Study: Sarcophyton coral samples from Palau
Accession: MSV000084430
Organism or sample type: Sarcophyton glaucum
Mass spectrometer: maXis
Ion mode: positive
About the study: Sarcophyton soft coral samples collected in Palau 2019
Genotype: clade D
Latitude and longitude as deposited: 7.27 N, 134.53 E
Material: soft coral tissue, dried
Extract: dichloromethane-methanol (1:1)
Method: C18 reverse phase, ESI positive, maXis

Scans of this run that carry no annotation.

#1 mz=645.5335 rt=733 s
STRONG, 30-100%: [264.2543 280.2502 502.4953 503.4992 520.5058 521.5092]
MEDIUM, 5-30%: [262.2384 265.2570 281.2538 500.4809 501.4828 504.5028 518.4910 519.4919 522.5137 627.5202]
WEAK, 0-5%: [95.0535 121.0726 126.0041 135.0901 256.2501 263.2424]

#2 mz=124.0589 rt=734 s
STRONG, 30-100%: [124.0598]
MEDIUM, 5-30%: [66.9979 83.0259 107.0379 108.0257 121.0598 122.0689]

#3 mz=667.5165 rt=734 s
STRONG, 30-100%: [147.9884 542.4884 560.5005 561.5054 667.5157]
MEDIUM, 5-30%: [115.0581 129.9757 540.4722 543.4911 558.4852 562.5060 665.5010]
WEAK, 0-5%: [101.9402 166.0009 395.3167 413.3325 502.4947 520.5043 541.4741 544.4978 559.4882]

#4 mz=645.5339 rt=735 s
STRONG, 30-100%: [264.2546 280.2505 502.4952 503.4991 520.5066 521.5093]
MEDIUM, 5-30%: [256.2476 262.2386 265.2580 281.2540 500.4804 501.4811 504.5025 518.4907 519.4937 522.5131]
WEAK, 0-5%: [95.0535 121.0735 126.0039 135.0902 247.2265 627.5231]

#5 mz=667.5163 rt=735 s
STRONG, 30-100%: [147.9885 542.4888 560.4982 561.5024 622.0280 667.5162]
MEDIUM, 5-30%: [115.0576 129.9758 257.2331 377.3008 395.3245 413.3268 414.3367 540.4731 541.4773 543.4948 544.4944 558.4910 559.4899 623.0268 664.5447 665.4970]

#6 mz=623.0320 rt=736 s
STRONG, 30-100%: [477.9852 540.0050 623.0322]
MEDIUM, 5-30%: [289.9291 331.9434 351.9518 393.9643 413.9696 415.9669 455.9828 475.9889 541.0080 558.0159]
WEAK, 0-5%: [84.9941 287.9349 311.2101 457.9768]

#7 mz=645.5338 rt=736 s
STRONG, 30-100%: [264.2546 280.2508 502.4956 503.4981 520.5061 521.5092]
MEDIUM, 5-30%: [262.2389 265.2563 281.2541 500.4794 501.4836 504.5021 518.4908 519.4935 522.5155]
WEAK, 0-5%: [109.0710 121.0729 126.0037 135.0898 256.2486 263.2430 627.5242]

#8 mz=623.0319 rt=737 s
STRONG, 30-100%: [540.0040 623.0322]
MEDIUM, 5-30%: [331.9439 351.9510 393.9651 413.9707 415.9669 455.9845 457.9801 475.9885 477.9855 541.0054 558.0145]
WEAK, 0-5%: [289.9310]

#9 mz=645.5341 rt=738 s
STRONG, 30-100%: [264.2544 280.2502 502.4957 503.4984 520.5070 521.5090]
MEDIUM, 5-30%: [121.0722 256.2509 262.2390 265.2582 281.2537 500.4798 501.4828 518.4892 519.4971 522.5146]
WEAK, 0-5%: [95.0534 97.0697 135.0902 504.5003 627.5240 644.0159]

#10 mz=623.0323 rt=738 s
STRONG, 30-100%: [540.0056 623.0330]
MEDIUM, 5-30%: [331.9442 351.9514 393.9631 413.9720 415.9648 455.9845 475.9895 477.9852 541.0068 558.0154]
WEAK, 0-5%: [269.9235 289.9288 457.9812]

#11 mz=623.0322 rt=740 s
STRONG, 30-100%: [540.0045 623.0320]
MEDIUM, 5-30%: [331.9438 393.9641 413.9716 415.9676 455.9828 475.9907 477.9856 541.0080 558.0155]
WEAK, 0-5%: [269.9243 289.9305 351.9499 457.9792]

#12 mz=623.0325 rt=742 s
STRONG, 30-100%: [477.9851 540.0043 623.0320]
MEDIUM, 5-30%: [331.9430 351.9500 393.9645 413.9704 415.9659 455.9826 475.9891 541.0057 558.0161]
WEAK, 0-5%: [289.9298 353.9457 457.9791 559.0196]

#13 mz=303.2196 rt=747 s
STRONG, 30-100%: [81.0350 93.0365 95.0163 105.0394 107.0551 109.0350 109.0713 119.0579 121.0724 133.0750 135.0906 143.0588 145.0753 147.0912 149.0719 159.0931 161.0726 163.0877 173.1120 175.0902 285.2100 303.2202]

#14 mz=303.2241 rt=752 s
STRONG, 30-100%: [93.0382 95.0188 105.0406 107.0572 109.0356 119.0585 121.0739 123.0540 133.0778 135.0917 143.0633 145.0787 147.0584 147.0935 149.0730 159.0947 161.0742 163.0915 171.0967 175.0929 285.2112 303.2234]
